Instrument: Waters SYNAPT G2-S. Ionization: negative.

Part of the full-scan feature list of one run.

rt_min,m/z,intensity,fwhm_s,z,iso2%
8.02,169.124,5.2e2,26,-,-
8.02,329.251,4.4e2,14,-,-
8.02,399.235,4.3e2,7,-,-
8.04,345.123,1.7e3,66,1,-
8.04,239.085,1.1e3,29,-,-
8.04,510.251,1.0e3,28,-,-
8.04,454.263,9.8e2,12,-,-
8.04,365.060,7.5e2,5,-,-
8.04,340.182,6.8e2,27,-,-
8.04,383.238,5.6e2,15,-,-
8.06,183.103,1.9e3,6,-,-
8.06,273.124,1.3e3,71,-,-
8.06,335.188,1.1e3,101,-,-
8.06,248.129,9.5e2,31,-,-
8.06,279.125,8.9e2,8,-,-
8.06,319.193,5.9e2,35,-,-
8.06,379.209,5.5e2,7,-,-
8.06,549.082,5.4e2,22,-,-
8.06,391.213,5.3e2,20,-,-
8.06,158.979,4.9e2,23,-,-
8.06,547.245,4.6e2,5,-,-
8.06,280.191,4.3e2,55,-,-
8.09,521.305,6.9e2,63,-,-
8.09,261.010,6.6e2,20,-,-
8.09,359.225,5.9e2,28,-,-
8.09,148.900,5.7e2,35,-,-
8.09,513.106,5.3e2,12,-,-
8.09,213.015,4.3e2,7,-,-
8.10,589.288,1.0e3,12,-,-
8.10,405.149,8.9e2,4,-,-
8.10,309.134,5.9e2,13,-,-
8.10,497.274,5.8e2,15,-,-
8.10,349.202,5.8e2,24,-,-
8.10,336.182,4.7e2,8,-,-
8.10,375.100,4.4e2,8,-,-
8.12,193.087,1.1e3,7,-,-
8.12,515.248,6.6e2,9,-,-
8.12,237.149,6.1e2,90,-,-
8.12,236.166,4.6e2,14,-,-
8.14,483.220,1.0e3,7,-,-
8.14,341.179,7.6e2,22,-,-
8.14,238.011,7.3e2,6,-,-
8.14,213.056,6.7e2,59,-,-
8.14,1137.556,5.9e2,10,-,-
8.14,736.198,4.2e2,8,-,-
8.15,353.194,1.8e3,57,-,-
8.15,300.142,1.3e3,66,-,-
8.15,395.074,7.0e2,5,-,-
8.15,254.623,6.5e2,27,-,-
8.15,405.230,6.3e2,63,-,-
8.15,242.175,5.8e2,8,-,-
8.17,315.090,8.7e2,84,-,-
8.17,181.160,8.3e2,67,-,-
8.17,575.274,7.0e2,25,-,-
8.17,249.115,6.9e2,14,-,-
8.17,239.060,6.6e2,4,-,-
8.17,609.075,6.0e2,9,-,-
8.17,451.062,5.4e2,10,-,-
8.17,278.606,5.4e2,39,-,-
8.17,306.171,4.6e2,11,-,-
8.17,296.156,4.3e2,31,-,-
8.17,306.919,4.3e2,19,-,-
8.17,365.195,4.3e2,25,-,-
8.17,384.861,4.2e2,4,-,-
8.17,321.606,4.1e2,16,-,-
8.19,225.150,1.3e3,8,-,-
8.19,559.273,9.1e2,8,-,-
8.19,199.171,5.4e2,9,-,-
8.19,299.172,5.4e2,8,-,-
8.19,278.139,5.1e2,7,-,-
8.21,297.118,1.1e3,60,-,-
8.21,339.163,1.0e3,21,-,-
8.21,278.176,9.6e2,92,-,-
8.21,437.219,6.0e2,7,-,-
8.21,192.929,4.9e2,11,-,-
8.22,296.977,9.6e2,13,-,-
8.22,351.183,7.5e2,8,-,-
8.22,237.115,6.5e2,12,-,-
8.22,383.240,5.6e2,6,-,-
8.22,224.938,4.9e2,7,-,-
8.24,223.134,1.8e3,5,-,-
8.24,368.976,1.1e3,10,-,-
8.24,209.155,9.8e2,12,-,-
8.24,263.092,9.1e2,6,-,-
8.24,195.139,7.4e2,85,-,-
8.24,395.206,6.9e2,31,-,-
8.24,330.979,5.9e2,10,-,-
8.24,576.229,5.7e2,79,-,-
8.24,313.202,5.3e2,18,-,-
8.24,203.156,4.7e2,11,-,-
8.24,485.097,4.1e2,10,-,-
8.27,262.145,8.1e2,43,-,-
8.27,535.321,7.5e2,11,-,-
8.27,407.245,6.2e2,79,-,-
8.27,481.281,6.1e2,82,-,-
8.27,460.260,5.6e2,7,-,-
8.27,268.125,4.3e2,8,-,-
8.29,346.974,1.6e3,14,-,-
8.29,321.171,1.1e3,13,-,-
8.29,529.264,1.0e3,14,-,-
8.29,287.139,9.6e2,72,-,-
8.29,551.245,6.6e2,48,-,-
8.29,569.114,6.6e2,70,-,-
8.29,292.192,5.6e2,10,-,-
8.29,285.171,5.4e2,6,-,-
8.29,321.075,4.9e2,9,-,-
8.29,397.190,4.8e2,14,-,-
8.29,284.111,4.6e2,7,-,-
8.29,208.135,4.6e2,7,-,-
8.29,301.096,4.5e2,14,-,-
8.29,389.196,4.2e2,13,-,-
8.29,501.268,4.2e2,12,-,-
8.29,249.117,4.1e2,10,-,-
8.29,164.927,4.0e2,9,-,-
8.30,283.111,1.4e3,17,-,-
8.30,214.153,9.4e2,84,-,-
8.30,287.138,7.2e2,12,-,-
8.30,549.084,4.2e2,13,-,-
8.32,365.155,1.9e3,52,-,-
8.32,196.025,6.3e2,22,-,-
8.32,437.215,5.1e2,4,-,-
8.32,157.088,4.4e2,7,-,-
8.32,159.103,4.4e2,15,-,-
8.32,225.186,4.3e2,19,-,-
8.32,231.051,4.0e2,9,-,-
8.34,459.259,1.3e3,9,-,-
8.34,383.120,6.2e2,13,-,-
8.34,200.139,5.6e2,8,-,-
8.34,195.176,5.4e2,16,-,-
8.34,375.178,5.1e2,7,-,-
8.34,328.185,4.2e2,15,-,-
8.34,436.133,4.2e2,14,-,-
8.34,173.082,4.0e2,12,-,-
8.35,582.216,1.2e3,54,1,-
8.37,467.334,1.7e3,51,-,-
8.37,347.183,1.2e3,4,-,-
8.37,455.248,1.1e3,13,-,-
8.37,304.155,4.9e2,16,-,-
8.37,290.177,4.0e2,8,-,-
8.39,249.150,4.6e2,11,-,-
8.41,359.138,1.2e3,45,-,-
8.41,530.266,6.3e2,12,-,-
8.41,213.015,5.2e2,37,-,-
8.42,314.158,1.0e3,42,-,-
8.42,347.601,5.9e2,19,-,-
8.45,437.287,7.0e2,13,-,-
8.45,603.309,5.6e2,10,-,-
8.45,503.287,5.2e2,7,-,-
8.45,637.103,4.9e2,21,-,-
8.45,350.198,4.1e2,9,-,-
8.47,351.180,1.4e3,20,-,-
8.47,143.108,1.2e3,5,-,-
8.47,255.123,8.0e2,16,-,-
8.47,279.126,5.2e2,5,-,-
8.47,395.244,4.9e2,16,-,-
8.47,365.231,4.5e2,9,-,-
8.49,313.608,1.7e3,27,2,-
8.49,211.096,1.3e3,6,-,-
8.49,437.219,1.1e3,15,-,-
8.49,295.103,1.0e3,27,-,-
8.49,343.155,9.7e2,44,-,-
8.49,411.245,9.6e2,4,-,-
8.49,273.065,9.4e2,7,-,-
8.49,571.076,9.2e2,18,-,-
8.49,353.179,7.6e2,20,-,-
8.49,463.269,6.2e2,41,-,-
8.49,453.252,5.1e2,5,-,-
8.49,261.994,4.3e2,22,-,-
8.50,435.204,1.8e3,12,1,-
8.50,285.116,1.8e3,8,-,-
8.50,177.904,1.4e3,5,-,-
8.50,323.185,1.2e3,67,-,-
8.50,253.142,1.2e3,25,-,-
8.50,513.112,1.1e3,8,-,-
8.50,379.170,1.1e3,42,-,-
8.50,320.187,1.0e3,18,-,-
8.50,197.155,8.7e2,49,-,-
8.50,322.612,8.6e2,26,-,-
8.50,185.155,8.3e2,8,-,-
8.50,312.103,7.9e2,9,-,-
8.50,200.137,6.8e2,9,-,-
8.50,355.193,6.6e2,27,-,-
8.50,171.139,6.4e2,67,-,-
8.50,222.150,5.8e2,55,-,-
8.50,363.220,5.4e2,45,-,-
8.50,284.072,5.2e2,5,-,-
8.50,351.250,5.0e2,6,-,-
8.50,301.096,4.9e2,10,-,-
8.50,196.905,4.6e2,21,-,-
8.52,379.076,1.7e3,5,-,-
8.52,283.191,1.6e3,74,-,-
8.52,261.067,1.5e3,5,-,-
8.52,435.238,1.4e3,6,-,-
8.52,276.161,1.0e3,36,-,-
8.52,245.569,8.2e2,14,-,-
8.52,329.105,8.0e2,52,-,-
8.52,499.254,7.6e2,9,-,-
8.52,333.207,7.3e2,12,-,-
8.52,184.984,7.2e2,25,-,-
8.52,171.947,5.2e2,13,-,-
8.52,303.005,4.8e2,18,-,-
8.52,247.072,4.4e2,11,-,-
8.52,322.104,4.4e2,12,-,-
8.54,462.267,1.5e3,34,-,-
8.54,481.350,1.0e3,45,1,-
8.54,183.176,8.7e2,34,-,-
8.54,224.563,7.9e2,22,-,-
8.54,171.103,7.3e2,8,-,-
8.54,367.211,6.5e2,23,-,-
8.54,286.605,6.0e2,12,-,-
8.55,312.187,1.8e3,59,-,-
8.55,473.274,1.7e3,7,-,-
8.55,279.161,1.6e3,15,-,-
8.55,220.147,1.5e3,4,-,-
8.55,311.167,9.8e2,48,-,-
8.55,579.247,9.6e2,61,-,-
8.55,281.175,8.8e2,26,-,-
8.55,461.174,5.2e2,13,-,-
8.55,555.270,4.8e2,12,-,-
8.55,494.100,4.2e2,13,-,-
8.55,273.160,4.1e2,10,-,-
8.55,440.305,4.0e2,11,-,-
8.57,332.096,1.3e3,15,-,-
8.57,280.159,1.0e3,8,-,-
8.57,239.166,8.6e2,13,-,-
8.57,328.175,7.8e2,34,-,-
8.57,290.177,6.0e2,10,-,-
8.57,299.222,5.9e2,77,-,-
8.57,173.083,5.5e2,13,-,-
8.57,451.303,5.5e2,23,-,-
8.59,480.277,1.6e3,100,-,-
8.59,668.212,1.1e3,67,-,-
8.59,314.241,9.4e2,21,-,-
8.59,254.072,5.8e2,35,-,-
8.59,465.320,5.4e2,8,-,-
8.59,481.136,4.1e2,9,-,-
8.61,269.176,1.8e3,10,-,-
8.61,499.290,1.2e3,56,-,-
8.61,341.067,9.1e2,22,-,-
8.61,295.189,8.0e2,27,-,-
8.61,169.160,7.4e2,84,-,-
8.61,367.173,5.8e2,23,-,-
8.61,264.135,5.5e2,16,-,-
8.61,534.249,5.4e2,18,-,-
8.61,377.195,5.4e2,16,-,-
8.61,319.194,5.3e2,25,-,-
8.61,407.169,4.9e2,12,-,-
8.63,319.977,9.4e2,62,-,-
8.63,220.134,7.5e2,87,-,-
8.63,495.365,7.0e2,41,-,-
8.63,358.993,6.4e2,5,-,-
8.63,159.103,5.4e2,21,-,-
8.63,306.171,5.1e2,17,-,-
8.63,359.226,5.1e2,5,-,-
8.63,736.200,4.4e2,19,-,-
8.63,217.171,4.0e2,10,-,-
8.65,280.983,1.3e3,8,-,-
8.65,326.203,1.3e3,57,-,-
8.65,589.335,1.1e3,6,-,-
8.65,169.987,1.0e3,7,-,-
8.65,501.119,9.8e2,10,-,-
8.65,301.154,9.3e2,44,-,-
8.65,318.171,4.9e2,18,-,-
8.65,529.158,4.9e2,11,-,-
8.65,612.191,4.3e2,8,-,-
8.67,365.194,1.9e3,3,-,-
8.67,512.267,1.0e3,31,-,-
8.67,295.606,1.0e3,23,-,-
8.67,515.144,8.4e2,58,-,-
8.67,341.178,6.7e2,21,-,-
8.67,209.079,6.4e2,12,-,-
8.67,319.119,6.1e2,13,-,-
8.67,315.173,5.0e2,14,-,-
8.67,464.282,5.0e2,31,-,-
8.69,536.063,1.2e3,31,-,-
8.69,239.086,8.4e2,19,-,-
8.69,367.211,7.5e2,7,-,-
8.69,212.979,5.2e2,16,-,-
8.69,236.166,5.1e2,49,-,-
8.70,341.280,1.5e3,4,-,-
8.70,289.987,9.0e2,35,-,-
8.70,313.188,4.4e2,15,-,-
8.70,338.201,4.3e2,8,-,-
8.70,409.144,4.1e2,8,-,-
8.72,299.186,1.5e3,7,-,-
8.72,573.180,7.2e2,8,-,-
8.72,571.165,6.6e2,9,-,-
8.72,427.126,6.2e2,37,-,-
8.72,265.181,5.5e2,28,-,-
8.72,316.257,4.7e2,7,-,-
8.72,196.025,4.6e2,37,-,-
8.74,346.973,1.6e3,5,-,-
8.74,276.172,8.6e2,30,-,-
8.74,277.165,6.2e2,27,-,-
8.74,461.171,5.6e2,14,-,-
8.74,443.263,5.3e2,12,-,-
8.74,275.885,4.2e2,10,-,-
8.75,501.128,1.5e3,23,-,-
8.75,602.225,1.1e3,18,-,-
8.75,496.272,7.6e2,78,-,-
8.75,195.176,7.0e2,25,-,-
8.75,557.295,6.4e2,4,-,-
8.75,580.241,5.4e2,42,-,-
8.75,514.275,4.9e2,20,-,-
8.77,447.157,1.0e3,46,-,-
8.77,393.186,8.3e2,113,-,-
8.77,396.971,7.6e2,14,-,-
8.77,418.971,7.1e2,19,-,-
8.77,513.270,6.8e2,32,-,-
8.79,268.868,8.1e2,71,-,-
8.79,343.120,6.3e2,38,-,-
8.79,511.252,6.1e2,18,-,-
8.79,616.220,4.4e2,25,-,-
8.82,239.128,1.4e3,6,-,-
8.82,411.238,1.3e3,8,-,-
8.82,417.228,1.0e3,6,-,-
8.82,335.988,9.9e2,8,-,-
8.82,736.200,4.3e2,15,-,-
8.82,192.910,4.1e2,14,-,-
8.82,747.463,4.0e2,20,-,-
8.83,370.101,7.3e2,20,-,-
8.83,245.569,6.4e2,7,-,-
8.83,290.211,5.8e2,12,-,-
8.83,384.116,4.8e2,21,-,-
8.85,279.164,5.9e2,7,-,-
8.85,278.606,5.4e2,19,-,-
8.85,497.276,4.3e2,7,-,-
8.87,419.090,1.4e3,4,-,-
8.87,211.095,1.2e3,5,-,-
8.87,223.170,7.5e2,17,-,-
8.87,455.263,5.6e2,4,-,-
8.87,246.980,5.4e2,11,-,-
8.87,209.080,5.3e2,40,-,-
8.87,245.203,4.8e2,40,-,-
8.87,330.950,4.4e2,7,-,-
8.87,481.133,4.2e2,13,-,-
8.87,549.334,4.1e2,12,-,-
8.89,290.120,1.7e3,66,-,-
8.89,313.201,5.2e2,22,-,-
8.89,337.164,4.9e2,11,-,-
8.89,183.139,4.6e2,14,-,-
8.89,273.063,4.2e2,10,-,-
8.89,218.983,4.0e2,13,-,-
8.90,421.225,1.8e3,26,-,-
8.90,425.104,1.5e3,4,-,-
8.90,343.230,5.6e2,12,-,-
8.90,306.171,4.7e2,14,-,-
8.92,196.904,5.5e2,9,-,-
8.92,383.206,5.4e2,5,-,-
8.92,355.195,4.7e2,12,-,-
8.94,433.191,1.0e3,19,-,-
8.94,234.059,8.1e2,7,-,-
8.94,282.122,6.1e2,19,-,-
8.94,239.990,5.3e2,6,-,-
8.94,451.140,5.2e2,27,-,-
8.94,393.171,5.2e2,11,-,-
8.95,381.227,1.7e3,79,1,-
8.95,199.170,1.0e3,19,-,-
8.95,375.145,1.0e3,10,-,-
8.95,200.881,9.3e2,60,-,-
8.95,363.143,8.2e2,21,-,-
8.95,238.579,8.2e2,28,-,-
8.95,211.170,6.5e2,75,-,-
8.95,245.568,5.6e2,11,-,-
8.95,405.229,5.1e2,5,-,-
8.95,509.380,4.6e2,41,-,-
8.95,349.203,4.6e2,15,-,-
8.95,280.192,4.3e2,13,-,-
8.95,212.979,4.1e2,22,-,-
8.97,571.312,6.2e2,6,-,-
8.97,478.844,5.5e2,19,-,-
8.97,422.228,5.5e2,34,-,-
8.97,529.264,4.9e2,6,-,-
8.97,529.158,4.5e2,12,-,-
8.97,453.319,4.4e2,10,-,-
9.00,118.933,5.8e2,26,-,-
9.00,329.233,5.4e2,19,-,-
9.00,527.284,4.2e2,11,-,-
9.02,335.131,9.0e2,15,-,-
9.02,553.069,4.8e2,20,-,-
9.02,295.610,4.0e2,15,-,-
9.03,157.124,1.8e3,6,-,-
9.03,257.048,9.1e2,7,-,-
9.03,551.066,8.7e2,15,-,-
9.03,287.081,6.8e2,6,-,-
9.03,537.062,5.4e2,23,-,-
9.03,327.235,4.2e2,24,-,-
9.05,265.108,1.4e3,4,-,-
9.05,323.106,1.3e3,12,-,-
9.05,296.977,5.5e2,36,-,-
9.05,605.083,5.4e2,13,-,-
9.05,247.076,4.7e2,14,-,-
9.05,339.086,4.3e2,11,-,-
9.07,355.082,1.5e3,35,-,-
9.07,517.315,8.9e2,14,-,-
9.07,338.205,5.5e2,26,-,-
9.07,169.988,5.4e2,33,-,-
9.07,459.085,5.1e2,11,-,-
9.07,504.305,4.9e2,9,-,-
9.07,213.015,4.5e2,25,-,-
